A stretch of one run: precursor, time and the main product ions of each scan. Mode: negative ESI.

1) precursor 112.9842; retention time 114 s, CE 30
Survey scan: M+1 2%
mzs = { 68.9942, 69.8789, 112.9837 };
intensities = { 100, 5, 5 };

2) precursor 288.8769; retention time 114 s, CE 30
mzs = { 101.0226, 125.8716, 128.0343, 157.8618, 160.8402, 170.0458, 200.0568, 212.0551, 230.0656 };
intensities = { 2, 5, 100, 7, 71, 7, 58, 3, 2 };

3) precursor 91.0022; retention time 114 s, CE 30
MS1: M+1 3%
mzs = { 66.5694, 72.3068, 72.9916 };
intensities = { 56, 87, 100 };

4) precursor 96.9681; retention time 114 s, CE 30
mzs = { 78.9574, 79.9555 };
intensities = { 100, 2 };

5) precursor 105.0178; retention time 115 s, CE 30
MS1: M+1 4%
mzs = { 59.0125, 72.9916, 75.0073, 105.0178 };
intensities = { 13, 56, 15, 100 };

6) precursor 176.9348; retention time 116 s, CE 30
mzs = { 78.9574, 100.0078, 101.0036, 131.0152, 133.0295, 146.0258, 158.9247, 175.0040, 176.9346 };
intensities = { 100, 5, 35, 3, 8, 17, 38, 6, 55 };

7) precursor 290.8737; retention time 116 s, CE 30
mzs = { 101.0228, 127.8696, 128.0344, 129.0379, 159.8600, 162.8379, 170.0459, 200.0569, 201.0594, 212.0553, 230.0652 };
intensities = { 3, 3, 100, 7, 3, 51, 6, 46, 6, 2, 3 };

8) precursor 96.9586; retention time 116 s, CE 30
mzs = { 78.9573, 79.9556, 96.9583 };
intensities = { 100, 4, 80 };

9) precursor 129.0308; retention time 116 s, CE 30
mzs = { 71.9171, 72.9349, 107.0098 };
intensities = { 75, 100, 90 };

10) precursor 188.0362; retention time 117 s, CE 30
mzs = { 82.0281, 101.0033, 126.0181, 128.0344, 129.0380 };
intensities = { 14, 3, 3, 100, 10 };

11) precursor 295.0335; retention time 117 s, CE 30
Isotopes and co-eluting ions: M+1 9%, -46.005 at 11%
mzs = { 96.9681, 128.0342, 129.0379, 166.8320 };
intensities = { 4, 100, 4, 7 };

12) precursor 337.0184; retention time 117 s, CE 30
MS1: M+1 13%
mzs = { 80.9640, 128.0343, 129.0379, 185.9920, 186.9970, 279.0637 };
intensities = { 2, 100, 3, 86, 2, 5 };

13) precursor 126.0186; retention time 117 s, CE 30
mzs = { 58.5835, 72.9372, 76.2880, 82.0281, 95.1785, 96.0198, 100.8209, 106.1737 };
intensities = { 30, 29, 27, 100, 25, 36, 26, 28 };

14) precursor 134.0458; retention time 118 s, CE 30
mzs = { 75.0074, 80.1112, 107.0350, 134.0466 };
intensities = { 12, 5, 11, 100 };

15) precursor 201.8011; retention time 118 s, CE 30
mzs = { 72.9916, 101.0036, 120.9322, 125.9978, 128.0344, 129.0379, 157.0600, 163.8379, 164.8351, 166.8321, 193.1578, 201.8021 };
intensities = { 10, 3, 3, 3, 72, 5, 3, 3, 81, 19, 3, 100 };

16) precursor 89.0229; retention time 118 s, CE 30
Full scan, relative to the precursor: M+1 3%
mzs = { 56.0593, 71.0123, 87.0075, 89.0233 };
intensities = { 1, 3, 3, 100 };

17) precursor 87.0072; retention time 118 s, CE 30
mzs = { 54.8811, 55.4551, 56.4495, 63.3306, 69.5730, 72.0143, 72.2095, 80.3511, 81.4157, 87.0075 };
intensities = { 15, 12, 13, 13, 76, 13, 13, 14, 12, 100 };

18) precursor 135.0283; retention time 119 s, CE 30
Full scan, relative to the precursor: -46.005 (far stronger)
mzs = { 75.0074, 129.8986, 135.0295 };
intensities = { 100, 55, 61 };

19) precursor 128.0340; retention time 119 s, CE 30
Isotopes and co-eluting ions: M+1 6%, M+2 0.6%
mzs = { 63.4632, 69.8158, 72.1566, 82.0281, 121.7652, 128.0344 };
intensities = { 3, 14, 3, 3, 3, 100 };

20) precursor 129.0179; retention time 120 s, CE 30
mzs = { 55.9278, 84.0863, 94.9043 };
intensities = { 100, 70, 84 };

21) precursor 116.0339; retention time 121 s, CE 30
mzs = { 69.5680, 73.0277, 91.9488, 110.3789 };
intensities = { 100, 62, 18, 16 };

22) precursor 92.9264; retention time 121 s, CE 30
mzs = { 68.0165, 76.0515, 83.9330, 92.9267 };
intensities = { 9, 9, 10, 100 };

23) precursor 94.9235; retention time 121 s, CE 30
mzs = { 54.7775, 59.6667, 66.4182, 76.1006, 83.0516, 94.9235 };
intensities = { 12, 14, 14, 14, 13, 100 };

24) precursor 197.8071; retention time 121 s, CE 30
mzs = { 78.9574, 129.0378, 160.8403, 162.8379, 197.8081 };
intensities = { 4, 6, 28, 77, 100 };

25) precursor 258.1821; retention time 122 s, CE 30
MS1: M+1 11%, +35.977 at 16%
mzs = { 115.0190, 128.0346, 130.0857, 146.9373, 160.0595, 211.9887, 214.1926, 215.1947, 258.1830 };
intensities = { 4, 20, 20, 6, 5, 17, 47, 5, 100 };

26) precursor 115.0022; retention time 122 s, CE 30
mzs = { 71.0123, 71.1999, 79.5793, 86.8767, 90.7784 };
intensities = { 100, 83, 32, 35, 29 };

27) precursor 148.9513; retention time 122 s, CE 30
mzs = { 79.9556, 97.8685, 138.1591, 148.9512 };
intensities = { 7, 3, 3, 100 };

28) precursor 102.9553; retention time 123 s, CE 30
mzs = { 53.4671, 75.3636, 92.9938, 97.7153 };
intensities = { 51, 64, 58, 100 };

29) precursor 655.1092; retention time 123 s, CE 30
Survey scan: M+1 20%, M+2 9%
mzs = { 128.0344, 143.0444, 160.0052, 177.0328, 179.0450, 197.0556, 210.0865, 236.0657, 254.0773, 272.0869, 288.0663, 294.0713, 304.0620, 306.0783, 316.0525, 326.0408, 328.0605, 350.0387 };
intensities = { 34, 34, 21, 9, 18, 9, 18, 26, 37, 52, 11, 13, 13, 100, 21, 60, 74, 10 };

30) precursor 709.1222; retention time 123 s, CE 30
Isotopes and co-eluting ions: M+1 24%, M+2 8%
mzs = { 72.9408, 96.9593, 128.0344, 134.9953, 143.0445, 160.0058, 197.0556, 210.8975, 254.0770, 272.0871, 288.0663, 304.0620, 304.1978, 306.0782, 338.0505, 475.4915 };
intensities = { 4, 12, 12, 4, 11, 6, 4, 4, 24, 46, 9, 10, 4, 100, 7, 4 };

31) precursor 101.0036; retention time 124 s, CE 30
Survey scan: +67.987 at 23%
mzs = { 51.5473, 57.9139, 63.4168, 71.2729, 73.0277, 74.4096, 86.6407, 101.0034 };
intensities = { 14, 13, 13, 29, 12, 13, 12, 100 };

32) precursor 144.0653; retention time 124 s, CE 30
mzs = { 51.6165, 87.0244, 102.0544 };
intensities = { 40, 83, 100 };

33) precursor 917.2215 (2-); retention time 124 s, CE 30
mzs = { 128.0337, 143.0450, 160.0062, 177.0328, 179.0449, 210.0866, 254.0775, 272.0874, 273.0905, 288.0658, 304.0620, 306.0785, 307.0811, 338.0505, 611.1384, 612.1452 };
intensities = { 8, 9, 5, 2, 3, 4, 13, 35, 2, 6, 12, 100, 9, 11, 37, 6 };

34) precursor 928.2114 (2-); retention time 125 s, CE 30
mzs = { 128.0330, 143.0445, 179.0450, 254.0774, 272.0874, 288.0663, 294.0713, 304.0620, 306.0786, 307.0816, 326.0410, 328.0606, 338.0505, 360.0312, 611.1395, 633.1234, 634.1315, 635.1235 };
intensities = { 11, 15, 6, 11, 34, 9, 7, 14, 88, 9, 35, 32, 7, 11, 35, 100, 17, 6 };

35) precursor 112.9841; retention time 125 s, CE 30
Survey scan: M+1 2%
mzs = { 68.9943, 71.5885, 112.9837 };
intensities = { 100, 4, 6 };

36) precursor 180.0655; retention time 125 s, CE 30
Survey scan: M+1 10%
mzs = { 58.9931, 72.0074, 74.0233, 92.9190, 93.0330, 106.0410, 112.9837, 119.0485, 134.0599, 136.0758, 136.9092, 163.0392, 164.0430, 180.0651 };
intensities = { 2, 15, 1, 3, 15, 1, 2, 18, 1, 2, 3, 53, 4, 100 };

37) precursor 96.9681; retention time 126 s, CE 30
mzs = { 78.9574, 79.9556 };
intensities = { 100, 3 };

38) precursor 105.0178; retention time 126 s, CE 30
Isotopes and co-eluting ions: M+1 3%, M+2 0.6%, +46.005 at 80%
mzs = { 59.0125, 72.9917, 75.0074, 90.9855, 105.0178 };
intensities = { 14, 59, 14, 3, 100 };

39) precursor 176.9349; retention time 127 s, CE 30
mzs = { 78.9574, 100.0077, 101.0035, 115.0389, 131.0151, 133.0293, 146.0257, 158.9246, 175.0038, 176.9345 };
intensities = { 100, 5, 45, 2, 3, 7, 11, 38, 7, 56 };

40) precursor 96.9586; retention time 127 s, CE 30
mzs = { 78.9574, 79.9559, 96.9584 };
intensities = { 100, 3, 58 };

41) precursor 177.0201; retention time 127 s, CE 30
mzs = { 78.9574, 100.0076, 101.0036, 131.0151, 133.0296, 146.0255, 158.9247, 175.0039 };
intensities = { 100, 4, 35, 3, 7, 9, 37, 7 };

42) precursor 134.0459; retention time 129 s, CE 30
mzs = { 75.0074, 76.9790, 107.0350, 134.0464 };
intensities = { 14, 5, 17, 100 };

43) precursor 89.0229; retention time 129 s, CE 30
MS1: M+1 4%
mzs = { 60.9915, 71.0123, 87.0067, 89.0233 };
intensities = { 1, 3, 2, 100 };

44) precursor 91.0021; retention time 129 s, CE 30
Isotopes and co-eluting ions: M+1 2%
mzs = { 62.0362, 70.9113 };
intensities = { 31, 100 };

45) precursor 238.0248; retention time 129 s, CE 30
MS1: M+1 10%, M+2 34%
mzs = { 163.0396, 166.0481, 180.0651, 181.0686, 202.0472, 238.0245 };
intensities = { 3, 4, 100, 6, 4, 12 };

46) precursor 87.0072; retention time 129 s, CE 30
mzs = { 69.6997, 81.6363, 87.0073 };
intensities = { 100, 17, 93 };

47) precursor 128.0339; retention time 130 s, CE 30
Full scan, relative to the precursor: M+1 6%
mzs = { 52.3811, 53.8639, 55.8873, 60.3737, 67.6156, 69.7307, 77.4184, 87.6437, 97.7162, 120.5710, 128.0344 };
intensities = { 5, 4, 4, 5, 4, 30, 4, 6, 7, 4, 100 };

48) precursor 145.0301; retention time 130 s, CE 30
mzs = { 51.4327, 52.8674, 59.4257, 70.1646, 78.8689, 87.0244, 101.0036, 124.8176, 145.0300 };
intensities = { 9, 9, 10, 32, 10, 24, 32, 10, 100 };

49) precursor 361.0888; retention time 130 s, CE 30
mzs = { 69.9521, 73.0277, 78.9574, 93.0330, 117.0174, 161.8648, 163.0392, 164.0430, 180.0653, 181.0685, 218.9500, 244.1305 };
intensities = { 3, 14, 11, 3, 98, 4, 9, 4, 100, 5, 3, 3 };

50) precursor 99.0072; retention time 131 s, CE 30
mzs = { 55.0175, 80.9619 };
intensities = { 100, 79 };

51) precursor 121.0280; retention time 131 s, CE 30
mzs = { 53.6720, 70.3036, 73.8244, 111.9250, 121.0280 };
intensities = { 4, 18, 4, 4, 100 };

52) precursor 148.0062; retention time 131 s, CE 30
mzs = { 55.9949, 72.9762, 78.9108 };
intensities = { 79, 85, 100 };

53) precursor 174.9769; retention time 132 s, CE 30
mzs = { 71.0123, 72.9918, 75.0068, 100.0078, 101.0036, 117.0174, 118.0215, 118.9647, 131.0137, 145.0286, 146.0259, 146.9593, 157.0137 };
intensities = { 3, 11, 6, 19, 41, 100, 5, 3, 6, 15, 34, 42, 8 };

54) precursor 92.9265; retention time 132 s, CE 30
mzs = { 62.1759, 91.2652, 92.9268 };
intensities = { 11, 13, 100 };

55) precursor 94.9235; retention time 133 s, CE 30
mzs = { 66.9404, 68.7671, 70.4453, 70.7519, 72.4119, 94.9236 };
intensities = { 15, 17, 76, 16, 17, 100 };

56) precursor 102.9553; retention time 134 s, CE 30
mzs = { 57.0329, 70.8423, 79.4750, 82.6610 };
intensities = { 54, 100, 43, 33 };

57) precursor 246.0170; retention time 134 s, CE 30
mzs = { 71.0123, 78.9574, 88.0389, 96.9683, 115.0026, 129.1018, 130.0855, 183.0395, 201.1240, 202.1261, 227.1021, 228.0072, 246.0155 };
intensities = { 2, 34, 6, 100, 15, 32, 10, 2, 25, 3, 3, 3, 3 };

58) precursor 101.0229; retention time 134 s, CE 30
mzs = { 57.8864, 72.9408, 88.2956 };
intensities = { 89, 97, 100 };

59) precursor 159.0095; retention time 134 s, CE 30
mzs = { 59.0125, 61.9866, 75.0074, 78.9574, 84.0176, 100.0077, 101.0037, 115.0190, 130.9824, 159.0102 };
intensities = { 1, 2, 1, 1, 1, 6, 16, 1, 3, 100 };

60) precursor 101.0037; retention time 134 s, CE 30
mzs = { 57.0329, 59.0305, 97.9659, 101.0036 };
intensities = { 9, 8, 9, 100 };

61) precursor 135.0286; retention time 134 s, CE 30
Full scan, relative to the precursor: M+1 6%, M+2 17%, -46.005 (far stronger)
mzs = { 71.4290, 75.0074, 76.1623, 80.8335, 89.4206, 97.7235, 107.0350, 129.4127 };
intensities = { 100, 89, 32, 31, 34, 35, 58, 39 };

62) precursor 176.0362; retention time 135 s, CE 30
mzs = { 75.0074, 78.9574, 100.0078, 101.0036, 117.0175, 131.0152, 132.0338, 133.0292, 145.0284, 146.0259, 146.9592, 158.9248, 174.0090, 176.0361 };
intensities = { 2, 100, 18, 66, 8, 6, 3, 10, 5, 45, 4, 39, 3, 6 };

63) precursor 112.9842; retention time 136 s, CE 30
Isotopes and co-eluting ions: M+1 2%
mzs = { 68.9943, 112.9848 };
intensities = { 100, 4 };

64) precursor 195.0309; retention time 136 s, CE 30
mzs = { 96.9684, 130.9913, 160.8402 };
intensities = { 3, 2, 100 };

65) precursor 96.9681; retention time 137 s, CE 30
mzs = { 78.9574, 79.9557 };
intensities = { 100, 3 };

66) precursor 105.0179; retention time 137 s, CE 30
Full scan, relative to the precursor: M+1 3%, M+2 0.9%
mzs = { 59.0124, 72.9916, 75.0074, 94.0931, 105.0178 };
intensities = { 16, 54, 14, 4, 100 };

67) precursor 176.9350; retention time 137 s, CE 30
mzs = { 78.9575, 100.0076, 101.0036, 113.0008, 131.0137, 133.0295, 141.8672, 146.0259, 158.9246, 174.0090, 175.0036, 176.9346 };
intensities = { 100, 8, 59, 2, 3, 10, 3, 26, 37, 2, 12, 55 };

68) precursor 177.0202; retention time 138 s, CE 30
mzs = { 78.9575, 100.0078, 101.0036, 113.0008, 131.0151, 133.0295, 141.8672, 146.0258, 158.9247, 175.0036 };
intensities = { 100, 8, 60, 2, 4, 11, 2, 22, 36, 11 };

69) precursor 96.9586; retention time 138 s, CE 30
mzs = { 78.9574, 79.9555, 96.9584 };
intensities = { 100, 3, 57 };

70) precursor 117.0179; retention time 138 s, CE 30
mzs = { 52.9115, 54.0458, 69.8833, 73.0283, 99.9243 };
intensities = { 19, 16, 96, 100, 34 };

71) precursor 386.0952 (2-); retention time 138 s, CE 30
mzs = { 70.2466, 101.0228, 128.0341, 132.0539, 143.0449, 168.3964, 179.0450, 210.0894, 254.0774, 272.0875, 304.0620, 305.0653, 306.0786, 370.5995, 482.2000, 565.8458, 740.8530, 759.5017 };
intensities = { 45, 57, 67, 15, 100, 14, 15, 35, 57, 97, 46, 21, 33, 14, 18, 14, 15, 14 };

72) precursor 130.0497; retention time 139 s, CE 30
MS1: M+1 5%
mzs = { 82.9541, 88.0389, 89.0424 };
intensities = { 4, 100, 6 };

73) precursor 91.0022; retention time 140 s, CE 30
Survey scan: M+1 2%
mzs = { 56.8771, 58.6129, 62.4962, 71.5018, 72.9916 };
intensities = { 39, 42, 42, 100, 71 };

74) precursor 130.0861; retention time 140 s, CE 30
mzs = { 50.9922, 88.0387, 89.0424, 130.0855 };
intensities = { 2, 100, 4, 69 };

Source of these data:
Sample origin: Homo sapiens
MS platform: Agilent 6545 QTOF
Strain: MDA-MB-231
Material: breast cancer cells
Genotype: KDM2B knockdown (shKDM2B)
Extract: 80% methanol
Sample: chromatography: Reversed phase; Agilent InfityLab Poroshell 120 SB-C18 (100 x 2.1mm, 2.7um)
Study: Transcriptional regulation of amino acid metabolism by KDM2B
